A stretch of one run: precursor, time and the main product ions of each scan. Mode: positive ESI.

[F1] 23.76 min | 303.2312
303.2275/78 286.3036/1 285.2609/15 284.2757/4 257.1761/2 247.1951/2 233.2616/1 229.2664/1 219.1183/13 215.2368/2 203.1478/2 201.9179/3 201.1024/100 191.1202/1 177.0626/2 173.1452/4 149.1024/2

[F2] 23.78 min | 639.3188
621.3817/5 612.2798/2 611.4120/100 583.3399/30 555.3505/1 527.3141/2 433.2091/4 369.2394/12

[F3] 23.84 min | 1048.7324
1032.5009/3 1031.8253/100 1030.9764/8 1013.6554/1 987.8125/3 943.8547/2 899.7598/1 723.4592/4 705.6538/1 661.5460/2 617.6090/1 573.4478/3 529.3932/2 485.2946/4 441.4352/7 397.2371/2 353.2830/8 351.2832/1 335.2543/4 309.2625/50 291.3132/1 265.1653/1

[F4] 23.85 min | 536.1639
518.3582/5 503.1053/1 423.3270/1 417.8548/1 415.0360/34 359.0280/14 355.0691/4 353.3052/3 344.9758/25 341.0171/7 326.9650/7 299.0614/100 297.0825/1 283.0297/1 281.0508/59 258.1088/2 239.0943/6 225.0425/5 223.0632/10 221.0839/12 184.0730/88 167.0552/17 149.0447/53 147.0654/4 125.0000/1 104.1070/38

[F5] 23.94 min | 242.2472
225.2857/87 224.2456/100 206.2559/22 197.2220/9 196.2115/18 183.1953/13 181.1135/9 180.0845/5 158.1888/5 137.1064/9 56.9298/9

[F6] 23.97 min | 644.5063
644.5076/100 626.4958/1 614.5053/1 588.4422/1 558.4429/10 557.4402/1 532.3831/50 531.3798/1 530.4467/1 517.3583/1 515.3918/1 502.3801/1 491.3882/1 490.3846/10 489.3774/7 476.3161/4 475.3131/2 446.3179/10 445.3148/5 403.2672/1 379.2635/2 378.2602/5 377.2528/5 213.1481/2 156.1379/1 154.1222/1 141.1102/1 140.1067/4 138.1274/2

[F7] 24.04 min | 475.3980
460.4206/24 458.4358/1 457.3898/7 419.8694/2 419.1926/32 403.4017/9 402.3716/2 401.3418/2 363.9868/5 363.3128/100 321.3012/27 291.2727/1 209.1169/4

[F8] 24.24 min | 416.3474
400.4219/6 399.4087/92 398.4073/68 388.3805/5 381.3966/14 380.3965/7 374.3415/6 372.1752/3 371.3288/16 363.4287/6 361.2702/6 360.3466/10 357.3112/5 356.3752/9 353.0927/10 337.2603/3 333.3594/3 331.2056/4 329.2842/10 328.1559/3 327.1669/3 321.3505/3 318.3547/4 315.2943/4 305.3089/4 297.3697/8 295.3307/3 285.2598/4 284.2345/13 283.2658/100 243.2865/3 224.8640/2 192.2351/3 152.1242/2 120.1493/3 109.0787/3

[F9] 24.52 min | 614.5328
599.6916/3 597.5137/11 596.5577/15 579.4962/1 556.5237/1 542.5624/2 503.4510/15 502.4614/100 501.4593/8 476.4281/5 475.4580/28 461.5262/1 460.4675/9 427.5234/1 415.3235/8 389.3651/1 363.3040/2 360.1711/1 359.1752/4 358.1181/4 357.1125/6 356.1389/1

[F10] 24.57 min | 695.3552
639.2867/16 592.6501/3 583.2248/7 527.1393/4 501.4174/3 474.3230/3 369.1813/42 365.4410/4 357.7101/3 333.1771/4 313.1181/10 311.2922/26 308.2658/4 292.6979/4 285.9318/4 283.1076/4 256.7225/3 195.1387/4 191.8840/3 184.0728/24 181.0258/10 176.7870/3 164.1451/3 133.0855/13 132.8571/3 122.0101/3 115.0744/9 102.1275/100 100.9513/3 97.0638/4

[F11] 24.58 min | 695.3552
687.9725/4 686.9800/87 678.6097/48 677.6228/98 676.7933/19 665.4263/9 663.4371/10 659.6193/6 639.4092/100 638.5107/9 637.6310/8 635.6175/17 634.5347/8 633.6749/4 622.3472/9 621.2532/31 619.4471/7 607.7965/4 601.5347/4 597.7458/14 594.6310/13 593.5963/4 583.5664/6 582.7695/5 580.5841/8 579.5881/5 577.4702/6 565.4645/4 545.7095/5 505.4994/4 433.2388/4 369.2579/13 307.3577/10 284.3484/8 283.3116/6 184.0562/7

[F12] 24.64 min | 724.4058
714.8156/11 707.6458/34 706.6483/100 705.7408/21 690.6547/10 689.5363/28 688.6602/6 675.5763/12 671.4832/9 666.7018/13 662.5875/11 661.6476/19 660.6405/11 648.4073/6 638.3208/23 637.4459/23 636.4227/6 633.5605/6 626.5787/18 625.6456/30 622.7992/14 609.6641/11 599.5684/13 593.6364/7 592.9340/8 577.5875/9 564.3901/6 530.8965/8 524.3736/9 480.4982/15 472.3631/6 468.3892/6 423.4900/6 372.2367/6 364.2922/14 328.7432/7

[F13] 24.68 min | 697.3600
660.2851/3 659.2857/19 652.3156/2 639.3216/12 638.3080/8 637.3029/81 634.8925/2 612.6779/2 611.3175/4 610.4182/4 599.4966/5 582.2478/5 581.2404/100 577.5228/5 525.1772/13 438.9030/2 413.0415/3 376.2585/7 302.0369/2 283.2623/21 106.8847/3 103.1306/4 102.1276/14 90.9310/2

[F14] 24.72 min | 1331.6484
1325.6125/43 1316.6436/28 1314.7397/61 1314.0170/100 1312.9204/28 1287.7371/27 1254.6986/22 1251.5398/16 1241.1725/31 1215.4443/17 1209.4979/29 1162.6895/38 1146.9082/22 996.1339/18 970.7113/32 947.2919/25 943.6003/21 909.8064/23 905.3755/19 848.7078/24 824.8673/16 805.2517/15 778.8041/16 761.7311/19 760.3245/20 727.0062/23 722.4845/17 643.0364/19 612.9417/19 552.9741/24 515.3074/32 452.5144/33 438.0138/39 422.0723/23 405.1938/19 400.9292/18

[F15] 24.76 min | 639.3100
639.3099/17 583.2474/100 582.2443/23 581.2447/1 527.1844/30 526.1827/13 525.1782/2 471.1216/2 470.1164/2 395.0904/7 394.0885/8 393.0849/4 339.0278/2 338.0261/3 337.0233/3

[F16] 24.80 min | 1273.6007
638.3331/2 637.3712/100 581.3030/44 525.2249/14 469.1222/2

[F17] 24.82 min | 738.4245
729.9272/24 721.5797/49 720.5500/78 719.7211/16 708.7361/21 706.5018/15 704.4027/9 703.6716/10 697.3994/17 694.5293/9 693.5867/32 692.4478/10 682.4235/15 680.5153/20 679.4890/10 674.5190/8 664.4828/14 661.6534/7 659.4364/23 658.3782/8 653.7120/9 640.5522/31 637.3835/100 626.6841/8 605.6083/8 564.6795/8 553.5544/8 533.3085/13 515.4888/8 509.3933/8 473.4917/7 421.0164/11 404.9259/10 397.2703/8 283.2400/40 199.1061/18

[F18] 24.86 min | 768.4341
759.6835/24 751.7192/65 750.6635/100 736.1573/14 734.6577/8 733.6737/47 732.8057/14 723.6110/12 722.6301/24 719.7048/11 715.6959/19 710.5845/27 709.6155/43 708.7471/32 707.7223/23 697.7230/14 694.6383/10 693.5226/8 681.6920/12 680.6802/18 679.3879/18 668.7059/8 660.5737/17 659.4760/27 640.8691/9 637.4996/46 627.7183/72 582.4451/12 540.4613/8 481.5331/10 472.4413/8 467.5187/9 424.3872/9 312.3626/10 311.3872/8 184.1860/8

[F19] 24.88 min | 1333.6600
1320.4033/12 1306.1989/11 1302.9175/22 1291.3287/11 1290.6851/27 1285.1008/19 1271.7460/17 1243.2250/13 1201.1614/13 1190.8081/10 1171.4108/15 1145.8569/14 1125.9088/12 1117.3051/9 1114.8353/18 1105.5378/32 1084.2317/14 1081.2811/10 1065.2581/12 1018.7577/57 1016.0939/100 1000.2319/9 989.6544/23 978.6530/9 942.0679/12 922.5016/16 913.7408/12 881.2566/14 877.0588/15 799.4854/9 697.9738/16 625.9685/9 511.7729/9 509.2369/10 502.3024/11 329.2745/18

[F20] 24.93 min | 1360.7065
1342.6569/49 1340.9248/86 1338.9871/24 1319.4169/53 1311.8898/100 1308.7555/53 1298.8900/61 1297.5063/70 1293.0474/45 1285.2426/36 1269.3073/39 1258.0487/33 1241.5063/40 1233.6388/62 1221.3184/32 1219.3091/23 1184.7417/55 1106.3407/23 1075.9263/65 1071.0000/67 1037.9004/29 989.8810/25 946.6237/24 922.2292/69 865.6536/53 811.1741/22 769.5391/30 722.6013/40 674.0808/30 670.9177/27 603.9670/36 584.2617/41 582.9286/52 575.0366/22 530.3995/44 306.9708/24

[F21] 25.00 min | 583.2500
583.2474/25 527.1844/34 526.1823/71 525.1784/11 471.1220/15 470.1194/38 469.1160/13 414.0578/5 413.0537/3 395.0905/22 394.0886/73 393.0853/53 339.0276/26 338.0262/76 337.0228/100 296.1122/5 295.1085/4 284.1117/3 283.1084/2 241.0510/3 240.0495/14 239.0461/21 228.0496/3 227.0459/5 190.1663/2 189.1633/3 175.0150/4 163.0151/6 161.1321/3 151.0149/3 148.1198/19 147.1164/29 142.0728/3 141.0693/4 133.1008/3 91.0541/2

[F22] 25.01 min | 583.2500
527.1281/34 526.3898/100 525.7095/35 471.4362/1 470.4664/5 469.4667/2 394.3955/2 393.3796/1

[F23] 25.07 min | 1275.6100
1275.6246/3 1259.2196/1 1258.0221/1 1219.8533/1 1211.4265/1 1201.8788/2 1165.0637/2 1042.2743/2 976.9918/2 893.8124/1 829.3162/1 640.2970/2 639.3821/72 638.3608/100 637.3594/61 583.3535/25 582.4062/37 581.3708/33 527.2745/8 526.2466/12 525.3074/9 470.2161/3 469.2571/2 415.0186/1 413.1771/2

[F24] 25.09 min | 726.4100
709.6820/45 708.6843/30 707.5908/21 704.0033/13 699.3929/71 694.6200/12 693.6802/6 691.6179/8 690.6799/11 687.9880/5 679.2886/5 677.7467/9 668.5177/6 667.6740/5 666.7847/10 666.0912/12 660.5072/7 659.5372/12 653.7672/10 640.6480/5 639.4965/10 638.5355/14 637.4268/100 628.7065/12 627.7832/17 605.8790/7 534.5837/5 521.5302/5 514.2217/5 407.3783/6 387.2969/8 370.3083/8 369.2661/14 295.3415/16 284.1050/7 184.0915/13

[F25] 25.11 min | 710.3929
701.7294/4 700.9672/3 694.2368/2 693.5715/100 692.7094/11 691.6768/2 680.2968/2 675.6414/2 659.5070/2 654.4869/2 653.4583/3 650.9319/1 649.4867/2 637.3936/24 622.3799/1 525.5458/2 487.4688/1 283.2555/21 259.2644/1

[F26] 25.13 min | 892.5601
659.2837/2 637.3030/37 581.2403/100 525.1794/19 469.1076/2 393.0861/6 337.0214/1 256.2626/17 184.0729/2 106.8851/1

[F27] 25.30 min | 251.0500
233.8308/5 233.2151/100 232.2856/1 215.1777/4 209.1648/3 205.1630/3 195.1425/2 193.1682/5 191.2062/6 181.1225/2 179.1583/1 177.2013/5 175.0934/3 167.1773/5 165.1338/1 163.1049/5 155.1857/1 151.1803/3 149.1412/4 137.1509/5 135.1580/4 133.1726/1 125.1046/1 123.0750/5 119.1525/1 113.1082/2 111.1323/2 107.1335/1 95.0791/1

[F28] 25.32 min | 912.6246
896.5280/2 895.6234/100 894.1987/2 877.6420/1 851.6322/1 725.4512/1 669.5203/2 657.4751/1 531.4329/4 487.3689/4 475.4712/3 441.4636/1 431.3648/2 397.3831/1 393.3008/1 359.2006/2 331.2197/1 310.2395/1 309.2627/25 303.1531/2 271.2309/2 228.0093/2 227.1523/70

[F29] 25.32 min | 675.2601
525.1627/7 488.6776/5 276.1730/4 190.0794/5 184.0727/100 133.0843/5 108.9979/5 106.8852/5

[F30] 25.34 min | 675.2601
666.5525/31 658.5145/34 657.5386/100 656.5985/30 647.7538/12 645.3307/17 644.5308/9 643.5579/16 640.5678/16 639.4684/23 631.4752/10 619.3195/11 617.6544/9 616.5434/15 615.4833/33 614.6085/12 613.5724/9 604.5927/13 601.6379/13 600.7134/12 587.5284/13 581.6436/11 576.5734/10 573.5348/10 563.5436/26 562.4790/13 546.3126/10 545.4000/23 525.3991/14 524.3137/13 517.5955/8 420.2724/9 351.3582/12 311.2752/13 309.3569/9 184.1032/16

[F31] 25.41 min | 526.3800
508.3646/3 470.1196/100 469.1164/19 414.0573/7 413.0531/3 394.0890/3 393.0864/2 338.0264/3 337.0230/4 314.1220/2 296.1122/3 295.1079/2 284.1121/2 283.1086/2 240.0496/15 239.0462/21 228.0486/2 227.0465/3 186.0771/9 185.0764/13 184.0729/33 175.0151/1 160.0836/1 159.0794/1 142.0730/2 141.0695/3 105.1101/6 104.1068/17

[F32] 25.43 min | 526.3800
509.4601/5 508.4681/100 507.4765/31 506.4737/4 470.1913/29 469.1729/7 186.0506/3 185.0503/6 184.0688/16

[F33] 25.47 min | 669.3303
669.3300/50 613.2676/100 557.2051/54 501.1425/4 383.1970/4 369.1818/99 353.1867/2 339.1711/3 327.1344/2 313.1191/30 297.1238/1 295.1084/1 283.1086/12 257.0566/1 245.0930/8 241.0618/1 239.0455/1 231.0774/1 227.0461/2 189.0305/3 181.0255/18 175.0153/1

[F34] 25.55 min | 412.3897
395.3748/49 394.4059/100 384.3319/4 382.4274/4 380.3802/7 379.4061/4 375.3976/4 370.2358/11 356.4021/8 355.3150/7 354.3035/23 353.2889/4 352.3865/7 351.3820/4 340.3344/3 338.2729/13 335.3326/4 324.3560/4 305.3639/3 296.3171/3 292.3190/3 283.3196/5 269.2639/3 268.2722/5 267.2672/3 265.2298/4 240.1186/5 239.0168/4 238.2744/15 231.1063/3 225.1961/3 214.2000/5 211.1050/3 183.1743/4 141.0766/4 140.1070/4

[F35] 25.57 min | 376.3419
359.3268/10 358.3422/19 341.3494/3 331.1696/2 320.3127/2 319.3502/2 316.0771/2 306.2492/2 302.2361/4 275.2406/4 261.1720/1 259.2998/3 255.2846/4 253.2541/2 250.2865/2 236.2357/1 177.1734/1 163.1595/2 155.1754/2 153.1649/3 149.1823/3 141.0023/3 137.1590/2 135.1807/1 131.0386/100 127.1402/3 125.1607/2 123.1323/2 113.0398/26 111.1349/6 109.1186/3 99.1292/3 97.1316/5 95.0581/5 85.1048/6 83.1156/11

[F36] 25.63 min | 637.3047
637.3032/14 581.2408/100 525.1790/37 469.1160/4 393.0855/16 337.0230/6 295.1088/1 239.0463/1 147.1165/1

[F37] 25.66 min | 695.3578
687.1004/15 678.6313/40 677.5916/100 676.8790/27 669.2862/8 665.5654/7 663.5692/13 662.5182/7 658.9933/7 657.5244/5 649.5314/6 639.5643/9 637.5441/13 636.3054/7 635.3941/50 621.4597/9 619.6347/6 608.4633/6 601.5485/5 597.5308/5 593.4749/6 583.1624/9 565.3735/5 560.9645/5 555.5355/4 547.5299/7 546.4214/5 510.1328/5 473.4964/5 470.4440/6 395.3230/6 381.3773/5 311.2527/11 310.3382/9 309.3110/10 184.0512/6

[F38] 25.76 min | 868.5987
851.6698/83 850.7308/9 841.7911/1 809.5839/1 783.6991/3 781.5280/2 683.6338/5 669.5500/1 625.4957/2 569.4921/1 546.5020/2 531.4563/4 487.4093/5 475.3706/3 473.4764/1 437.3787/1 431.3767/4 381.3017/1 359.4398/2 309.3782/13 303.2505/2 243.1042/1 227.9647/3 227.1629/100 199.2015/4

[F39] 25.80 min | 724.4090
715.6862/16 707.5546/62 706.5974/100 705.6392/19 693.9639/11 689.6354/13 688.7216/11 681.3961/9 679.6855/8 675.6919/7 666.5975/24 665.5652/22 664.5875/23 663.4977/12 661.5782/8 656.3923/8 648.5548/15 647.6525/11 639.3777/15 637.4442/7 636.5701/6 626.7079/6 625.7086/17 617.7108/7 600.6132/10 599.5841/7 567.9580/7 546.2521/17 503.3912/10 482.3651/8 364.3655/15 354.3419/13 353.2487/8 311.2911/7 310.2289/36 309.2205/54

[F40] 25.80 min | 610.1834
489.0545/3 418.9941/8 415.0353/11 400.9836/12 376.2569/1 373.0795/2 371.0993/1 355.0688/100 344.9751/5 299.0609/21 292.2012/3 285.0088/27 281.0504/13 266.9980/3 239.0941/16 225.0419/3 221.0835/26 167.0548/5 149.0444/16

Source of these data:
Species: Homo sapiens
Instrument: LTQ Orbitrap Velos
Study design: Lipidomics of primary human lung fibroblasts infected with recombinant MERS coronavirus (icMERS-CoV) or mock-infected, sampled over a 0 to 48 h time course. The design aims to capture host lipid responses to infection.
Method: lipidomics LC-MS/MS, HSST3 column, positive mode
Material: primary lung fibroblasts
Time: 36 h
Treatment: icMERS-CoV infection
Project: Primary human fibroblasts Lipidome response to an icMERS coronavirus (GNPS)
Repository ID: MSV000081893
